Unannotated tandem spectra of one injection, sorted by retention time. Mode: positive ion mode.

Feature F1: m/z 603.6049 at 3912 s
> 50 % at m/z 95.085, 97.101, 109.101, 111.117, 123.116, 137.132, 252.268.
20–50 % at m/z 151.148, 183.137, 253.271.

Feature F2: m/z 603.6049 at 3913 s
> 50 % at m/z 585.651.
5–20 % at m/z 252.244, 365.348, 393.371, 407.399, 421.413, 449.490, 463.427, 477.529, 519.575.

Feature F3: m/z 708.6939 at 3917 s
> 50 % at m/z 632.692, 650.746, 663.618, 690.754, 691.668.
20–50 % at m/z 652.546, 673.773, 689.964.
5–20 % at m/z 621.728, 673.011.

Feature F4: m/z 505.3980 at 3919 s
> 50 % at m/z 487.530.
20–50 % at m/z 488.490.
5–20 % at m/z 151.090, 193.179, 309.349, 379.336, 393.438, 407.472, 435.507, 447.390.

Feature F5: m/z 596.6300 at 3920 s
> 50 % at m/z 201.058, 578.691, 579.699.
20–50 % at m/z 173.057, 268.272, 296.289, 324.318.
5–20 % at m/z 297.370, 561.726, 577.794.

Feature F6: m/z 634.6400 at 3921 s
> 50 % at m/z 264.268, 265.271.
20–50 % at m/z 266.274, 283.282.
5–20 % at m/z 252.268, 253.271, 282.278, 284.284, 616.633.
≤ 5 % at m/z 254.275.

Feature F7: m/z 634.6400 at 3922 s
> 50 % at m/z 616.706.
20–50 % at m/z 264.306, 265.284.
5–20 % at m/z 266.273, 604.730, 615.775, 617.591.
≤ 5 % at m/z 283.309, 369.439.

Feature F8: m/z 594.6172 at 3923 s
> 50 % at m/z 267.297, 295.344.
20–50 % at m/z 239.263, 310.366, 328.387, 576.725.
5–20 % at m/z 270.341, 272.335, 327.379, 577.636.

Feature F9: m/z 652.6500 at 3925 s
> 50 % at m/z 634.808.
20–50 % at m/z 635.732.
5–20 % at m/z 589.715, 606.819, 616.877, 634.079.
≤ 5 % at m/z 323.232, 396.460, 565.735, 592.566.

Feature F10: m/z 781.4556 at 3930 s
> 50 % at m/z 407.431.
20–50 % at m/z 389.455.
5–20 % at m/z 340.025, 764.017, 764.650.

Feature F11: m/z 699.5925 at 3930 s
> 50 % at m/z 429.345.
20–50 % at m/z 357.291, 681.640.
5–20 % at m/z 269.252, 375.310.

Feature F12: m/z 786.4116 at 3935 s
> 50 % at m/z 184.025.
20–50 % at m/z 448.428, 767.742, 768.813.
5–20 % at m/z 392.406, 699.783, 725.978, 726.760, 727.703, 728.806.

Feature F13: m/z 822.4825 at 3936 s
> 50 % at m/z 183.997, 642.777, 763.722, 804.704.
20–50 % at m/z 264.265, 644.862, 660.777, 805.711.
5–20 % at m/z 737.726, 786.759.

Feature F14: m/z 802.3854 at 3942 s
> 50 % at m/z 183.990, 783.955, 784.875.
20–50 % at m/z 661.696, 743.754.
5–20 % at m/z 674.349, 742.885, 758.530, 759.694, 765.853.

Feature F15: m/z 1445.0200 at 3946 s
> 50 % at m/z 871.595, 1427.362.
20–50 % at m/z 843.504, 851.333, 853.384, 879.565, 897.336, 1097.659, 1295.275, 1355.298.

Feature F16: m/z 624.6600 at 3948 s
> 50 % at m/z 300.351, 356.434.
20–50 % at m/z 606.781.
5–20 % at m/z 324.364, 588.724, 607.706.
≤ 5 % at m/z 267.262, 323.372, 325.396, 357.393.

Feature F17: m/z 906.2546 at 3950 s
> 50 % at m/z 149.044, 221.084, 299.061, 341.016, 355.069, 359.027.
20–50 % at m/z 225.042, 239.094, 281.050, 429.087.

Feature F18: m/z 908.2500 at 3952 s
> 50 % at m/z 149.044, 221.084, 225.042, 299.061, 341.017, 355.069, 357.066, 359.028.
20–50 % at m/z 356.069, 361.025.

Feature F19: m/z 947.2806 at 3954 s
> 50 % at m/z 929.047, 929.922.
20–50 % at m/z 887.937.
5–20 % at m/z 861.696, 887.143, 888.842, 902.042, 911.244, 912.903, 915.349.

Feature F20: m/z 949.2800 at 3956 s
> 50 % at m/z 913.949, 930.907, 931.865.
20–50 % at m/z 863.873, 864.852, 888.825, 889.895, 890.941, 932.897.
5–20 % at m/z 872.641.

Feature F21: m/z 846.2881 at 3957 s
> 50 % at m/z 149.044, 221.084, 225.042, 239.094.
20–50 % at m/z 184.073, 281.050, 295.102, 299.061.
5–20 % at m/z 167.055, 355.069.

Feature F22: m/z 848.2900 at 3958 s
> 50 % at m/z 149.044, 221.083, 225.042, 239.094.
20–50 % at m/z 222.084, 223.080, 281.050, 295.102, 299.060.
5–20 % at m/z 226.042.

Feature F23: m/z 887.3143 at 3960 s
> 50 % at m/z 868.941, 869.895.
20–50 % at m/z 826.917, 827.766, 828.811, 851.899.
5–20 % at m/z 755.124, 852.969, 854.206, 870.848.

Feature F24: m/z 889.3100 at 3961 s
> 50 % at m/z 870.948, 871.847.
20–50 % at m/z 829.749, 831.798.
5–20 % at m/z 801.394, 828.352, 843.163, 853.775, 859.549, 872.823.

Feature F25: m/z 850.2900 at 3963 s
> 50 % at m/z 149.044, 184.073, 221.084, 223.080, 225.042.
20–50 % at m/z 222.084, 226.042, 227.039, 239.094, 299.060.

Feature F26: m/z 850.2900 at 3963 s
> 50 % at m/z 221.091, 223.043, 295.128, 296.084, 297.132, 369.130, 371.171, 833.192.
20–50 % at m/z 207.021, 370.147.

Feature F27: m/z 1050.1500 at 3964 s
> 50 % at m/z 524.575, 525.578.
20–50 % at m/z 526.582.

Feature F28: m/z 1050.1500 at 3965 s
> 50 % at m/z 524.699, 525.658.
20–50 % at m/z 526.604.
≤ 5 % at m/z 527.424.

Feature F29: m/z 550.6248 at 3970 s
> 50 % at m/z 550.632.
≤ 5 % at m/z 284.294, 294.314, 296.330, 300.325, 532.582.

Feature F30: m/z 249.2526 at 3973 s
> 50 % at m/z 132.138.
20–50 % at m/z 118.122.

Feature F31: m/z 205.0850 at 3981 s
> 50 % at m/z 149.041, 187.188.
20–50 % at m/z 121.133, 135.157, 147.073.
5–20 % at m/z 95.105, 132.916, 145.129, 161.070, 188.130.

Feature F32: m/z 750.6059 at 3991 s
> 50 % at m/z 479.552, 732.789, 733.772.
20–50 % at m/z 364.289, 390.391, 493.557, 507.510.
5–20 % at m/z 519.516, 522.647, 626.745.

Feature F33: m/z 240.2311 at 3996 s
> 50 % at m/z 100.076, 181.164.
5–20 % at m/z 86.089, 141.155, 164.135, 180.137, 182.148, 194.215, 222.149, 223.188.

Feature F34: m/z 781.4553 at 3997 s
> 50 % at m/z 407.469, 763.884.
20–50 % at m/z 389.419, 721.549, 746.700, 762.866, 764.639.
5–20 % at m/z 339.950, 656.872, 722.647.

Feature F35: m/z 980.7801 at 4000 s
> 50 % at m/z 367.326, 962.732.
20–50 % at m/z 503.464, 597.601, 733.652, 963.913.
5–20 % at m/z 429.222, 505.599, 827.742, 945.991.

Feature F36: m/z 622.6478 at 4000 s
> 50 % at m/z 622.640.
20–50 % at m/z 267.267, 323.330, 604.637.
≤ 5 % at m/z 282.314, 298.310, 300.325, 310.309, 356.388, 450.502.

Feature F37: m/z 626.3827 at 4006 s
> 50 % at m/z 385.346.
20–50 % at m/z 231.110, 242.143.
5–20 % at m/z 240.142, 521.495, 595.535, 607.868, 608.760.
≤ 5 % at m/z 594.552, 609.584.

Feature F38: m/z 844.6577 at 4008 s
> 50 % at m/z 184.053, 703.770.
20–50 % at m/z 785.786, 826.997.
5–20 % at m/z 367.369, 496.558, 659.591, 784.983, 826.309, 827.867.

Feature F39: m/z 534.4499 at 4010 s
> 50 % at m/z 516.542, 517.479.
20–50 % at m/z 266.328, 296.305.
5–20 % at m/z 264.300, 350.384, 433.805, 474.403, 476.564, 499.486.

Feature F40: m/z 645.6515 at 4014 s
> 50 % at m/z 627.707.
5–20 % at m/z 393.387, 435.427, 449.485, 463.449, 477.525, 491.508, 519.573, 561.626, 609.678.

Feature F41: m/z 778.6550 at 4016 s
> 50 % at m/z 743.731.
20–50 % at m/z 760.881, 761.754.
5–20 % at m/z 392.385, 654.739, 742.796.
≤ 5 % at m/z 731.694.

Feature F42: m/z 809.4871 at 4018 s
> 50 % at m/z 435.469.
20–50 % at m/z 417.482.
5–20 % at m/z 339.990, 791.819, 792.528.
≤ 5 % at m/z 434.441.

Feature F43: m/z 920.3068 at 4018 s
> 50 % at m/z 149.044, 221.084, 225.042, 239.094.
20–50 % at m/z 281.050, 295.102, 299.061.
5–20 % at m/z 167.055, 184.073, 355.069.

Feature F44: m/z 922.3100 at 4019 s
> 50 % at m/z 149.044, 221.084, 225.042, 239.094.
20–50 % at m/z 222.084, 281.050, 295.102, 299.061.
5–20 % at m/z 223.080, 226.042.

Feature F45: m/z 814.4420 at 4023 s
> 50 % at m/z 184.080, 629.751, 795.925, 797.018, 797.939.
20–50 % at m/z 521.641.
5–20 % at m/z 543.526, 569.546, 754.700, 755.788.

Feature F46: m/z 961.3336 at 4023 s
> 50 % at m/z 944.956, 945.962.
20–50 % at m/z 926.974.
5–20 % at m/z 926.293, 928.031, 943.991.

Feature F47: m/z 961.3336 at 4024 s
> 50 % at m/z 943.954, 944.929.
20–50 % at m/z 925.945, 926.925.
5–20 % at m/z 943.120.
≤ 5 % at m/z 900.845, 901.824.

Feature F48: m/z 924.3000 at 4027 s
> 50 % at m/z 149.044, 184.073, 221.083, 225.042, 239.094.
20–50 % at m/z 222.084, 223.081, 226.043, 227.039, 299.061.

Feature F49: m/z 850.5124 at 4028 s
> 50 % at m/z 184.073.
5–20 % at m/z 763.456.
≤ 5 % at m/z 106.877, 363.735, 738.559, 795.204, 832.845.

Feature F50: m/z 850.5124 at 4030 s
> 50 % at m/z 791.694, 832.905.
20–50 % at m/z 763.676, 790.810, 794.846, 815.746, 832.025, 833.818.
5–20 % at m/z 714.612, 790.092.

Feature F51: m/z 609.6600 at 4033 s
> 50 % at m/z 296.330, 352.392, 590.659.
20–50 % at m/z 297.334, 353.396, 591.670.
5–20 % at m/z 300.325, 338.377, 356.389, 591.597.

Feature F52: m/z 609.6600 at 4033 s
> 50 % at m/z 355.098.
20–50 % at m/z 590.810.
5–20 % at m/z 281.058, 371.106, 591.792, 592.865.
≤ 5 % at m/z 221.057, 296.348, 577.213.

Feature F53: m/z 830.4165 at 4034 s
> 50 % at m/z 184.073.
5–20 % at m/z 185.077, 647.497.
≤ 5 % at m/z 146.981, 233.197, 595.137.

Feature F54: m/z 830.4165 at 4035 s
> 50 % at m/z 689.734.
20–50 % at m/z 811.923, 812.913.
5–20 % at m/z 184.057, 769.891, 770.764, 771.727, 813.742.
≤ 5 % at m/z 577.529, 602.935.

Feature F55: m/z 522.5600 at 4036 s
> 50 % at m/z 522.676.
5–20 % at m/z 521.889.

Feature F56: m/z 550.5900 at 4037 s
> 50 % at m/z 294.315, 296.330, 532.581.
20–50 % at m/z 300.325, 533.582.

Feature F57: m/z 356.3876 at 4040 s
> 50 % at m/z 338.413.
5–20 % at m/z 339.312.
≤ 5 % at m/z 296.237.

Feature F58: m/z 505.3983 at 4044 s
> 50 % at m/z 487.472.
5–20 % at m/z 253.168, 281.051, 283.114, 417.290, 445.348, 447.452, 469.375, 488.373, 497.054.

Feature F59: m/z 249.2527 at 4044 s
> 50 % at m/z 132.138.
20–50 % at m/z 118.122.

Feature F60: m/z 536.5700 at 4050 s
> 50 % at m/z 519.139.
20–50 % at m/z 281.059, 503.178.
≤ 5 % at m/z 519.824.

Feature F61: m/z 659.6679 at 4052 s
> 50 % at m/z 641.684.
5–20 % at m/z 295.199, 309.213, 351.333, 365.369, 379.378, 393.390, 407.493, 449.491, 642.562.

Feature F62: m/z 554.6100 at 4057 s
> 50 % at m/z 535.892.
5–20 % at m/z 536.808.

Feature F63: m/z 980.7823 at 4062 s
> 50 % at m/z 325.163, 367.248, 503.341, 733.732, 962.965, 963.809.
20–50 % at m/z 597.568, 895.692, 945.883, 962.096.

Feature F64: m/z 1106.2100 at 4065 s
> 50 % at m/z 552.606, 553.609, 554.612.
≤ 5 % at m/z 296.330.

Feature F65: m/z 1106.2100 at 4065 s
> 50 % at m/z 552.854, 553.761.
20–50 % at m/z 554.666.

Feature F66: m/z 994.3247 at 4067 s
> 50 % at m/z 149.044, 221.083, 225.042.
20–50 % at m/z 222.085, 226.043, 239.094, 281.050, 299.061.
5–20 % at m/z 167.054, 300.061.

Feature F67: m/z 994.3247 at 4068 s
> 50 % at m/z 149.044, 221.083, 225.042, 239.094.
20–50 % at m/z 281.050, 295.102, 299.060.
5–20 % at m/z 167.055, 207.032, 355.068.

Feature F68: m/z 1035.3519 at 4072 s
> 50 % at m/z 1017.065, 1018.066.
20–50 % at m/z 975.937, 999.130.
5–20 % at m/z 538.886, 552.706, 553.701, 947.240, 1001.997, 1018.904.

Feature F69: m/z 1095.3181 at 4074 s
> 50 % at m/z 1036.083, 1078.361, 1079.174.
20–50 % at m/z 464.461, 633.695, 712.765, 1008.244, 1037.120, 1038.149, 1039.164.

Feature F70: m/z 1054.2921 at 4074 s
> 50 % at m/z 149.044, 221.083, 225.042, 281.050, 285.008, 299.060, 355.069, 359.027.
20–50 % at m/z 239.094, 341.017.

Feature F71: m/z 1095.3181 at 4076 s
> 50 % at m/z 1077.113, 1078.163.
20–50 % at m/z 603.579, 772.713, 1063.222.
5–20 % at m/z 782.369, 867.841, 977.247, 1007.755, 1036.005.

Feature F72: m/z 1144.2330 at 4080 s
> 50 % at m/z 592.712, 1126.212.
20–50 % at m/z 552.716, 810.770, 891.774, 1084.108, 1127.278, 1137.583.
5–20 % at m/z 639.905, 892.866.

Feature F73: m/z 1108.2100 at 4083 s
> 50 % at m/z 553.609, 554.613, 555.616.
5–20 % at m/z 552.606, 556.618.
≤ 5 % at m/z 297.333.

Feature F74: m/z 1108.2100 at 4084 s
> 50 % at m/z 553.707, 554.676, 555.678.
5–20 % at m/z 552.716, 556.663.

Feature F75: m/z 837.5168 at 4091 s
> 50 % at m/z 445.506, 463.507.
5–20 % at m/z 340.004, 778.738, 820.388.

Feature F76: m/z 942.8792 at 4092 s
> 50 % at m/z 597.543, 623.587, 925.886.
20–50 % at m/z 925.101.
5–20 % at m/z 313.258, 669.610, 882.967, 883.833, 884.823, 907.845.

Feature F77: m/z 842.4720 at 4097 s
> 50 % at m/z 824.984, 825.845.
20–50 % at m/z 521.546, 549.592, 571.598, 577.592, 597.677, 823.888.
5–20 % at m/z 569.507, 575.619.

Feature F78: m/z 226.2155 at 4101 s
> 50 % at m/z 86.104, 167.110.
20–50 % at m/z 100.103, 141.107, 150.117, 166.093, 208.178.
5–20 % at m/z 123.063, 168.128, 209.088.

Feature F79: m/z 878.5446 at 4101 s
> 50 % at m/z 184.072.
5–20 % at m/z 283.262.
≤ 5 % at m/z 311.293.

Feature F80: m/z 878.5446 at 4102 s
> 50 % at m/z 860.027, 860.965.
20–50 % at m/z 594.278, 596.438, 598.625, 819.677, 861.828.
5–20 % at m/z 184.090, 793.707, 832.851.

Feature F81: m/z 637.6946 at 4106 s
> 50 % at m/z 637.703.
5–20 % at m/z 591.624.
≤ 5 % at m/z 97.101, 240.113, 241.120, 259.205, 324.351, 393.080, 525.179, 581.240.

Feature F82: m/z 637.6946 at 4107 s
> 50 % at m/z 591.724, 619.710, 620.661.
20–50 % at m/z 259.229, 581.280, 618.982.
5–20 % at m/z 397.365, 577.553, 590.827, 602.731.

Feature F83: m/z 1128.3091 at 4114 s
> 50 % at m/z 355.184, 429.206, 430.130.
20–50 % at m/z 281.075, 341.102, 356.167, 1111.500, 1112.307.
5–20 % at m/z 342.002, 577.798.

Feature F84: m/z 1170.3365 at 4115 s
> 50 % at m/z 919.813, 1153.332.
20–50 % at m/z 667.413, 977.956, 1111.496, 1135.998, 1140.650.
5–20 % at m/z 854.250, 1087.339, 1109.937.

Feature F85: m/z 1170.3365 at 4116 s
> 50 % at m/z 1110.202, 1152.255, 1153.081.
20–50 % at m/z 533.469, 1055.976, 1084.933, 1108.631, 1112.323, 1113.024, 1154.193.

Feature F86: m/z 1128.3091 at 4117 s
> 50 % at m/z 355.041, 429.076.
20–50 % at m/z 281.047, 341.034, 503.166, 552.818, 1111.227.
5–20 % at m/z 266.964, 295.116, 576.791.

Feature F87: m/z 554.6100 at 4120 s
> 50 % at m/z 535.878.
5–20 % at m/z 536.942.

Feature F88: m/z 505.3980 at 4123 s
> 50 % at m/z 487.439.
5–20 % at m/z 252.980, 283.104, 379.323, 444.666, 445.484, 447.396, 469.452, 488.406, 496.966.

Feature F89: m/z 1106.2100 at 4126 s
> 50 % at m/z 553.609.
20–50 % at m/z 552.606, 554.612.
≤ 5 % at m/z 296.330.

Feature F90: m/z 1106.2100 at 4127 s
> 50 % at m/z 553.692.
20–50 % at m/z 552.713, 554.663.

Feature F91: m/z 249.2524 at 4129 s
> 50 % at m/z 132.138.
20–50 % at m/z 118.122.

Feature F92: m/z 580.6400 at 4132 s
> 50 % at m/z 562.732, 563.703.
20–50 % at m/z 561.705.
5–20 % at m/z 296.360, 300.308, 324.356, 325.356, 328.386, 352.394, 426.465.

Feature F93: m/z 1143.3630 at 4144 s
> 50 % at m/z 295.112, 369.234, 891.701, 892.707, 1126.288, 1127.194.
20–50 % at m/z 370.248, 578.811, 592.686, 1084.444.

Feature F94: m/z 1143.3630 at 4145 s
> 50 % at m/z 281.171, 295.108, 369.066, 370.240, 639.425, 891.692, 1083.544, 1125.157, 1126.102.
20–50 % at m/z 1084.774.

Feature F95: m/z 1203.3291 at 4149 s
> 50 % at m/z 355.139, 429.109, 430.198, 431.227, 503.215.
20–50 % at m/z 281.079, 341.089, 504.272, 505.188, 1187.241.

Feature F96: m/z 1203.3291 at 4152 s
> 50 % at m/z 356.158, 429.125, 430.183, 503.176, 1203.331.
20–50 % at m/z 281.034, 341.083, 342.007, 355.035, 504.129.

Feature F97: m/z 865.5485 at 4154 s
> 50 % at m/z 473.557, 491.526.
5–20 % at m/z 340.008, 848.072, 848.687.
≤ 5 % at m/z 847.164.

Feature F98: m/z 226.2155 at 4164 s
> 50 % at m/z 86.046, 166.111, 167.157.
20–50 % at m/z 100.094, 141.088, 150.119, 208.159, 209.216.
5–20 % at m/z 123.088, 168.206.

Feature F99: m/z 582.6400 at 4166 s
> 50 % at m/z 563.931.
≤ 5 % at m/z 564.993.

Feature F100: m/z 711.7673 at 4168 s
> 50 % at m/z 580.638.
20–50 % at m/z 132.138.
5–20 % at m/z 581.641.

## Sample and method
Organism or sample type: Homo sapiens
Instrument: LTQ Orbitrap Velos
Study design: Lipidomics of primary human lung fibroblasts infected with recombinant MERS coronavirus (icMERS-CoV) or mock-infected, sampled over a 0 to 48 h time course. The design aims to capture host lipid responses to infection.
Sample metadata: treatment: icMERS-CoV infection; method: lipidomics LC-MS/MS, HSST3 column, positive mode; material: primary lung fibroblasts; time: 0 h
Title: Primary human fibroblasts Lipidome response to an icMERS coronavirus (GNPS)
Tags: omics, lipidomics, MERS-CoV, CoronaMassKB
